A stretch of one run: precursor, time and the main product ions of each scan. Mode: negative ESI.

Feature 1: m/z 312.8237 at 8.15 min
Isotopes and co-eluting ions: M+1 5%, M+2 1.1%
m/z	Relative intensity
272.0563	14
271.0519	161
255.2326	19
229.0410	17
227.0626	37
211.0303	10
199.0307	25
173.9978	13
172.0191	14
126.9810	17
126.9046	1000

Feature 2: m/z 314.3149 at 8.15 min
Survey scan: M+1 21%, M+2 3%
m/z	Relative intensity
314.3149	1000
297.2447	14
296.3103	12
272.0542	65
271.1443	15
271.0520	674
257.0351	38
256.0269	12
255.2336	43
245.0392	16
243.0596	19
243.0227	17
232.1527	13
229.0412	69
227.0618	201
226.0518	16
225.0451	25
211.0302	34
199.0301	170
185.0498	18
185.0151	22
184.0183	17
173.9997	81
172.0197	64
136.0028	13
126.9050	152
108.0451	13
98.0241	12

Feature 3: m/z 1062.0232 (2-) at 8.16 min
m/z	Relative intensity
1065.5157	15
1065.0288	21
1064.5304	33
1064.2382	11
1064.0295	87
1063.5286	194
1062.0236	417
1054.0216	22
1053.5219	25
1053.0128	21
1041.0311	12
1040.5306	11
1040.0327	16
918.4836	18
917.9816	47
917.4770	107
916.9763	176
916.4734	186
582.1871	23
581.1845	110
537.1960	13
292.0934	25
291.0913	126
290.2035	10
290.1866	16
290.0884	1000
87.0086	18

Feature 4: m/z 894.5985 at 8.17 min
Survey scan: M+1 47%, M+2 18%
m/z	Relative intensity
894.5982	1000
822.5325	7
811.4835	6
793.4702	5
437.2686	19
419.2575	6
283.2634	6
152.9956	6

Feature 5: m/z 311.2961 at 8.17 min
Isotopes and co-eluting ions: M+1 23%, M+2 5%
m/z	Relative intensity
311.2959	234
271.0516	177
255.2320	13
229.0412	20
227.0615	36
199.0310	37
184.0189	10
183.0122	24
173.9987	15
172.0205	10
126.9810	13
126.9046	1000

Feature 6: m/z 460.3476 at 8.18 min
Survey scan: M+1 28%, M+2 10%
m/z	Relative intensity
460.3474	1000
124.0072	7

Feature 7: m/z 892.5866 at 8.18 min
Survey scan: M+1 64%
m/z	Relative intensity
892.9928	7
892.8805	5
892.8425	6
892.8120	9
892.7769	13
892.7400	13
892.7076	9
892.5855	1000
891.6443	30
891.5722	6

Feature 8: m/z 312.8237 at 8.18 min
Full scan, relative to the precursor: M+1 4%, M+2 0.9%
m/z	Relative intensity
312.8229	12
272.0534	26
271.0517	200
255.2336	21
229.0420	33
227.0620	49
211.0302	13
199.0301	44
185.0519	12
173.9990	18
172.0196	19
126.9815	14
126.9047	1000

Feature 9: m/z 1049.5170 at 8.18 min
m/z	Relative intensity
1049.5116	309
1042.0155	12
1041.0114	23
1040.0070	18
1027.0106	14
905.9751	21
905.4765	42
904.9717	62
904.4681	77
903.9661	118
903.4699	121
665.2046	18
591.1405	12
583.1910	25
582.1896	99
581.1864	282
574.0135	16
538.1993	14
537.1967	47
511.4157	11
380.1152	13
292.0947	32
291.0919	206
290.1964	17
290.1662	13
290.0879	1000
154.0506	12
87.0086	22

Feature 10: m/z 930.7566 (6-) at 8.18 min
m/z	Relative intensity
938.9839	97
934.5917	487
934.5370	383
934.4767	102
933.5357	1000
933.4723	102
932.6485	148
932.5683	131
932.5203	715
917.9887	108
917.4835	142
913.5079	116
792.4715	416
791.4692	806
666.2096	99
665.2063	251
625.2008	97
624.1981	261
623.1948	861
582.1877	99
581.1858	461
463.2260	322
333.1024	102
332.0992	730
327.2344	101
291.0903	133
290.0884	906
272.0783	439

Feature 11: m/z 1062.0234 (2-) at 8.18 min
m/z	Relative intensity
1066.0291	11
1065.5247	14
1065.0312	18
1064.5315	36
1064.0283	81
1063.5280	210
1062.0234	410
1054.5233	10
1054.0206	23
1053.5209	24
1053.0159	31
1040.5277	15
918.4765	21
917.9809	59
917.4780	127
916.9757	193
916.4735	208
582.1885	24
581.1851	117
537.1959	16
292.0938	31
291.0916	130
290.2042	16
290.1867	14
290.0884	1000
272.0772	10
170.0449	10
87.0083	17

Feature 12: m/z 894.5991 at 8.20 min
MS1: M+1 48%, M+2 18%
m/z	Relative intensity
894.5983	1000
822.5324	5
811.4846	7
437.2679	22
419.2580	5
283.2641	5
152.9955	7

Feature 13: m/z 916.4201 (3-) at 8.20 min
m/z	Relative intensity
920.6154	115
920.5560	71
919.7347	23
919.6088	27
919.5498	361
919.4915	24
918.9859	35
918.7485	32
918.6871	33
918.6006	37
918.5457	1000
918.4852	89
917.9845	153
914.2917	30
842.5580	23
624.1984	36
623.1942	103
582.1875	73
581.3114	22
581.1847	243
537.1953	23
419.2577	16
333.1003	19
332.0984	120
291.0913	38
290.0884	302
272.0774	98
241.0110	28

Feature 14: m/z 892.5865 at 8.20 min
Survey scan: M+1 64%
m/z	Relative intensity
892.9143	7
892.8112	9
892.7771	13
892.7398	10
892.6636	5
892.5855	1000
891.6464	32

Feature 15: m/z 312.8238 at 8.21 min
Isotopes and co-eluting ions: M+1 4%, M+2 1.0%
m/z	Relative intensity
272.0549	16
271.0514	153
229.0398	20
227.0616	41
199.0309	35
185.0520	11
173.9994	19
172.0189	15
126.9810	10
126.9046	1000

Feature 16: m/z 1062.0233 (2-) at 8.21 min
m/z	Relative intensity
1065.5233	14
1065.0260	17
1064.5359	40
1064.0271	94
1063.5264	206
1062.0225	387
1054.0167	11
1053.5175	15
1053.0209	21
1040.5262	11
1040.0297	15
918.9849	13
918.4829	25
917.9813	64
917.6560	10
917.4796	129
916.9764	180
916.4736	175
582.1890	34
581.1846	112
537.1938	16
292.0933	24
291.0913	134
290.2034	12
290.1861	16
290.0883	1000
87.0084	20

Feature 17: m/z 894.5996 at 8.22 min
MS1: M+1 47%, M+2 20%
m/z	Relative intensity
894.5988	1000
811.4913	8
437.2670	24
419.2571	6
283.2661	7
152.9955	11
96.9592	10

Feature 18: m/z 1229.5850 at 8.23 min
m/z	Relative intensity
1229.5826	621
1086.0453	24
1085.5393	65
1085.0385	148
1084.5371	193
1084.0347	156
1064.5328	36
1064.0327	80
1063.5325	106
1063.0311	92
918.4847	23
917.9841	44
917.4822	40
626.2038	21
625.2010	83
624.1990	301
623.3380	23
623.1954	1000
583.1904	49
582.1886	177
581.1849	625
580.2072	19
579.2065	52
537.1959	30
332.0985	118
291.0907	45
290.0882	353
272.0774	36

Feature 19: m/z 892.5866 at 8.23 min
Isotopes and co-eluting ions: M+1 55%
m/z	Relative intensity
892.9573	10
892.9101	9
892.8099	9
892.7744	25
892.6471	14
892.5856	1000
891.6447	44
891.5911	6

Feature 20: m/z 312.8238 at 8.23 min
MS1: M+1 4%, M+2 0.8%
m/z	Relative intensity
272.0535	17
271.0516	261
255.2333	14
229.0420	34
227.0616	55
199.0300	55
184.0167	22
173.9987	21
172.0185	30
126.9811	11
126.9046	1000

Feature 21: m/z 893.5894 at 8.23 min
m/z	Relative intensity
893.5889	1000
809.4777	6
437.2671	10
96.9599	9

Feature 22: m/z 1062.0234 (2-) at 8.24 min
m/z	Relative intensity
1065.5312	11
1065.0293	24
1064.5366	60
1064.0302	138
1063.5267	250
1062.0240	350
1054.0229	14
1053.5201	25
1053.0118	12
1040.5236	11
1040.0291	12
918.9899	13
918.4833	27
917.9832	73
917.4813	116
916.9772	144
916.4741	149
582.1902	32
581.1850	148
537.1943	20
292.0934	32
291.0916	153
290.2035	17
290.1858	19
290.0882	1000
87.0081	15

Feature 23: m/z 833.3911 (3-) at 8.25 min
m/z	Relative intensity
940.4931	97
939.9922	235
939.4909	482
938.9886	825
938.4877	792
918.4852	121
917.9828	215
917.4824	180
889.6479	80
888.6461	146
837.5334	235
836.5142	294
835.5327	178
833.3879	63
747.4985	118
722.6906	72
665.2049	107
625.2027	87
624.1985	305
623.1957	1000
579.2060	86
419.2559	70
333.1031	78
332.0991	619
291.0914	104
290.0882	777
273.0812	65
272.0778	458

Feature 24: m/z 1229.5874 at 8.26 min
m/z	Relative intensity
1229.5839	765
1221.0795	29
1085.5388	43
1085.0388	91
1084.5369	125
1084.0360	111
1065.0356	28
1064.5349	71
1064.0332	136
1063.5319	200
1063.0309	171
917.9853	41
917.4813	39
626.2036	26
625.2015	135
624.1990	489
623.3244	28
623.2982	31
623.2654	29
623.1960	1000
583.1904	29
582.1886	126
581.1852	446
579.2055	85
537.1957	27
332.0992	80
291.0915	38
290.0885	315

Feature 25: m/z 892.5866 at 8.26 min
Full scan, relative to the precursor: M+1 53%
m/z	Relative intensity
893.0156	6
892.9551	6
892.9293	5
892.8924	9
892.7939	19
892.7620	21
892.6457	26
892.5852	1000
891.6464	58

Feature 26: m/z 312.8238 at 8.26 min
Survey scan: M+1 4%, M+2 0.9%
m/z	Relative intensity
272.0544	28
271.0516	272
229.0405	36
227.0619	69
211.0305	20
199.0299	50
185.0515	15
184.0189	21
173.9989	24
172.0186	21
126.9813	15
126.9688	16
126.9046	1000

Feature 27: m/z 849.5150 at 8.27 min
m/z	Relative intensity
849.5148	476
766.5043	22
765.5022	118
764.6685	14
764.4970	496
763.8050	26
763.6539	38
763.4934	1000
762.6243	11
762.4821	359
761.4793	349
480.2254	15
479.2214	69
478.2112	15
477.2068	39
439.2734	11
438.2723	68
437.2684	215
421.2629	33
420.2608	156
419.2572	521
343.2278	32
341.2130	30
284.2676	71
283.2647	281
152.9952	102

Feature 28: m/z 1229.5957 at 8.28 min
m/z	Relative intensity
1229.5842	793
1221.0801	32
1220.5786	25
1085.5399	41
1085.0387	79
1084.5376	117
1084.0360	93
1065.0381	34
1064.5345	89
1064.0334	171
1063.5320	257
1063.0305	212
917.9842	44
917.4824	44
626.2046	30
625.2016	147
624.1989	543
623.3247	36
623.2982	44
623.2664	40
623.1964	1000
582.1880	104
581.1851	390
580.2087	30
579.2055	101
332.0992	77
291.0919	45
290.0884	327

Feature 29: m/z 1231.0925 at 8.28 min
m/z	Relative intensity
1231.0874	654
1222.0800	18
1086.0397	22
1085.5380	42
1085.0380	76
1084.5374	56
1065.0365	37
1064.5353	93
1064.0345	158
1063.5325	132
1063.0330	33
918.4830	32
917.9834	42
626.2034	39
625.2014	204
624.1990	576
623.1960	1000
583.1906	32
582.1880	105
581.1852	231
580.2094	32
579.2059	68
537.1947	17
333.1016	17
332.0991	68
291.0914	57
290.0883	282
272.0778	26

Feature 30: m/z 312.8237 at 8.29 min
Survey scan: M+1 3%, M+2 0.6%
m/z	Relative intensity
272.0548	27
271.0515	266
255.2317	15
229.0406	33
227.0614	65
199.0301	66
185.0510	24
185.0146	12
173.9992	20
172.0200	30
126.9806	15
126.9568	11
126.9047	1000

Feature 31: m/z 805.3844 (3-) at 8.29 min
m/z	Relative intensity
1063.5273	18
919.4890	49
918.9856	122
918.4851	291
918.1826	17
917.9830	478
917.4819	474
889.6489	46
888.6448	78
809.5196	27
808.5547	46
807.5511	73
718.5110	30
717.5105	50
709.0207	25
708.6846	39
708.3505	35
583.1899	31
582.1893	126
581.1847	496
537.1950	36
380.1193	25
292.0938	23
291.0916	132
290.0883	1000
170.0461	24
142.0507	17
87.0084	35

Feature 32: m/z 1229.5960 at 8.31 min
m/z	Relative intensity
1229.5840	760
1221.5819	28
1221.0807	38
1085.5398	34
1085.0387	72
1084.5369	103
1084.0347	79
1065.0349	35
1064.5331	78
1064.0333	174
1063.5319	255
1063.0308	216
917.9831	44
917.4804	48
625.2013	145
624.1991	546
623.3248	34
623.2984	41
623.2663	37
623.2371	33
623.1962	1000
582.1881	92
581.1849	339
580.2094	29
579.2061	100
332.0990	80
291.0914	44
290.0883	322

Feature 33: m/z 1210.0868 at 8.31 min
m/z	Relative intensity
1210.0833	556
1201.0724	16
1200.5752	21
1200.0771	11
1065.5389	23
1065.0371	53
1064.5341	145
1064.0332	238
1063.5321	192
1063.0305	32
1055.0284	12
918.9871	16
918.4836	35
917.9838	44
917.4836	15
584.1923	35
583.1903	191
582.1882	551
581.3395	13
581.3103	16
581.2832	14
581.1853	1000
538.1978	33
537.1949	74
380.1201	13
292.0929	18
291.0914	67
290.0882	350

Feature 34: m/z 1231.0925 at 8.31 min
m/z	Relative intensity
1231.0878	610
1221.5823	17
1086.0435	22
1085.5389	37
1085.0371	69
1084.5367	53
1065.5378	16
1065.0370	37
1064.5363	80
1064.0343	163
1063.5322	123
1063.0327	30
918.4860	33
917.9825	38
626.2031	35
625.2011	196
624.1992	540
623.1957	1000
583.1907	31
582.1881	85
581.1849	197
580.2082	29
579.2064	69
537.1947	19
332.0988	61
291.0913	46
290.0884	250
272.0774	25

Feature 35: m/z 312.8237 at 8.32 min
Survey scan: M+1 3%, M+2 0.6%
m/z	Relative intensity
272.0544	25
271.0516	301
229.0414	30
228.0642	11
227.0619	78
211.0294	17
199.0303	69
185.0511	22
183.0136	10
173.9986	26
172.0184	30
126.9686	22
126.9570	11
126.9046	1000

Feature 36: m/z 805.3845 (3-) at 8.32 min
m/z	Relative intensity
1063.5336	22
919.4854	47
918.9864	122
918.4851	291
918.1770	23
917.9838	524
917.4825	490
889.6477	42
888.6442	72
809.5206	23
808.5525	51
807.5496	73
718.5129	36
717.5107	47
709.0203	30
708.6840	33
708.3511	33
583.1887	32
582.1878	141
581.1845	496
537.1951	43
493.1696	21
380.1197	25
292.0943	27
291.0916	155
290.0884	1000
170.0454	21
87.0084	38

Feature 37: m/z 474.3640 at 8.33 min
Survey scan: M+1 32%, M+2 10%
m/z	Relative intensity
474.5287	8
474.5056	7
474.4764	10
474.4526	5
474.3634	1000
474.2854	10
473.2832	18

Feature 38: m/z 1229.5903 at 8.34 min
m/z	Relative intensity
1229.5844	711
1221.5819	23
1221.0815	24
1085.5393	33
1085.0388	59
1084.5380	89
1084.0363	62
1065.0371	25
1064.5348	75
1064.0337	149
1063.5320	200
1063.0311	182
917.9845	35
917.4814	41
625.2012	133
624.1991	475
623.3246	29
623.2985	32
623.2380	26
623.1962	1000
582.1890	77
581.1851	280
580.2083	27
579.2058	88
332.0994	67
291.0916	34
290.0885	287
272.0777	23

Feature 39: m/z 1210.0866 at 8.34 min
m/z	Relative intensity
1210.0834	494
1208.5768	13
1200.5769	12
1200.0758	14
1065.5388	21
1065.0356	49
1064.5337	116
1064.0330	196
1063.5319	138
1063.0284	21
1055.0231	11
1041.5380	11
918.9848	13
918.4858	32
917.9854	32
917.4821	11
584.1925	33
583.1899	177
582.1881	496
581.3403	12
581.1854	1000
538.1992	25
537.1948	65
380.1203	15
292.0939	17
291.0915	64
290.0884	305

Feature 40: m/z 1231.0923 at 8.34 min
m/z	Relative intensity
1231.0885	555
1086.0426	17
1085.5409	32
1085.0393	53
1084.5363	40
1065.0367	35
1064.5344	85
1064.0348	132
1063.5321	110
1063.0328	25
918.4844	28
917.9847	37
626.2031	37
625.2009	180
624.3526	16
624.1988	519
623.3570	15
623.1957	1000
583.1900	27
582.1884	87
581.1853	192
580.2100	31
579.2062	63
537.1970	18
332.0989	49
291.0921	52
290.0882	221
272.0773	22

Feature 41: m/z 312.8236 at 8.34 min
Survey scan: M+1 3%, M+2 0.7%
m/z	Relative intensity
273.0551	10
272.0533	22
271.0510	212
229.0391	22
227.0615	59
211.0307	17
200.0362	11
199.0303	53
185.0519	15
184.0189	20
173.9978	26
172.0186	16
126.9802	12
126.9565	11
126.9045	1000

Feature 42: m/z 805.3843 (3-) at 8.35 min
m/z	Relative intensity
919.4884	48
918.9866	146
918.4855	272
918.1815	23
917.9840	499
917.4822	466
889.6480	41
888.6456	73
809.5165	32
808.5548	74
808.5104	24
807.5520	108
718.5134	49
717.5099	69
709.0218	29
708.6850	27
583.1906	36
582.1880	136
581.3230	22
581.1854	500
537.1947	41
419.2575	24
380.1208	32
292.0943	28
291.0914	123
290.0884	1000
170.0459	24
87.0082	44

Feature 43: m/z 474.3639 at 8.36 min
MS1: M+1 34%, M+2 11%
m/z	Relative intensity
474.3634	1000
106.9803	7

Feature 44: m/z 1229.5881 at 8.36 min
m/z	Relative intensity
1229.5844	538
1221.0831	18
1085.5430	30
1085.0381	50
1084.5376	60
1084.0353	45
1065.0383	26
1064.5344	60
1064.0337	108
1063.5312	153
1063.0308	121
918.4888	18
917.9839	29
917.4803	26
626.2042	18
625.2014	100
624.1992	396
623.3250	19
623.1964	1000
582.1882	61
581.1850	223
580.2090	18
579.2048	77
537.1948	18
332.0989	52
291.0918	31
290.0884	243
272.0781	18

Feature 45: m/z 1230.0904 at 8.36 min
m/z	Relative intensity
1230.0859	640
1221.0800	18
1085.5409	22
1085.0405	41
1084.5371	52
1084.0374	32
1065.0389	25
1064.5378	59
1064.0345	103
1063.5330	139
1063.0308	100
918.4871	15
917.9834	25
917.4823	26
626.2034	19
625.2014	101
624.1991	368
623.3256	17
623.1962	1000
582.1890	56
581.1851	212
580.2089	19
579.2062	64
537.1938	18
332.0990	50
291.0916	30
290.0882	233
272.0770	18

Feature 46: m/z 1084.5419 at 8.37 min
m/z	Relative intensity
1084.5378	962
1076.0344	43
1075.5320	58
1075.0304	39
1063.0441	26
1062.5430	35
1062.0421	28
939.9940	49
939.4901	106
938.9892	169
938.4882	141
919.4886	32
918.9869	103
918.4852	217
917.9835	380
917.4816	308
624.1997	51
623.1955	156
581.1849	30
579.2058	31
333.1024	50
332.0991	269
292.0938	38
291.0915	188
290.1580	22
290.0887	1000
272.0775	110
87.0082	33

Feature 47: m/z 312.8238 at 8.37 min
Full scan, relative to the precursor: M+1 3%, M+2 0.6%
m/z	Relative intensity
272.0567	25
271.0522	308
255.2333	11
253.8087	10
229.0408	29
227.0619	92
211.0299	15
199.0311	54
185.0510	25
184.0157	15
173.9981	21
172.0202	27
150.0564	10
126.9751	25
126.9569	11
126.9046	1000
110.0606	17
98.0249	10

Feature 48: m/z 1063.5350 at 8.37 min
m/z	Relative intensity
1063.5328	1000
1055.5302	33
1055.0275	72
1054.5265	102
1054.0251	70
1042.0372	43
1041.5367	62
1041.0356	44
919.9939	25
919.4880	76
918.9862	213
918.4856	470
917.9842	656
917.4826	603
583.1902	22
582.1883	78
581.1851	267
537.1954	40
292.0937	77
291.0917	381
290.2361	25
290.1970	43
290.1784	53
290.1587	80
290.1368	82
290.1160	97
290.0892	1000
87.0082	51

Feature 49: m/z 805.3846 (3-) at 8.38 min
m/z	Relative intensity
919.4897	51
918.9857	129
918.4865	226
917.9866	435
917.6524	22
917.4818	436
890.6539	21
889.6536	40
888.6447	55
809.5194	42
808.5466	144
807.5517	160
807.4987	21
718.5131	48
717.5095	64
708.6896	24
583.1892	37
582.1888	134
581.1846	491
537.1944	44
419.2588	36
380.1198	25
292.0936	32
291.0909	160
290.0882	1000
283.2638	30
170.0464	37
87.0083	36

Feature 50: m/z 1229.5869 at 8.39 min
m/z	Relative intensity
1229.5846	368
1221.0822	12
1085.5405	15
1085.0458	30
1084.5391	39
1084.0381	36
1065.0381	23
1064.5361	43
1064.0341	76
1063.5325	99
1063.0317	94
917.9820	18
917.4814	18
914.2950	14
626.2028	17
625.2012	82
624.3418	15
624.1994	298
623.3554	11
623.1960	1000
582.1889	47
581.1850	188
580.2093	14
579.2061	53
332.0988	44
291.0916	20
290.0884	187
272.0785	13

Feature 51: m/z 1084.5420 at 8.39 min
m/z	Relative intensity
1084.5376	935
1076.0331	40
1075.5300	56
1075.0302	37
1063.0450	26
1062.5430	37
1062.0391	22
940.4946	19
939.9933	39
939.4924	104
938.9898	159
938.4867	128
919.4881	31
918.9866	91
918.4850	207
917.9843	322
917.4825	271
624.1991	47
623.1961	158
581.1843	30
579.2053	28
333.1028	46
332.0990	284
292.0927	39
291.0916	177
290.0885	1000
272.0777	104
87.0085	26
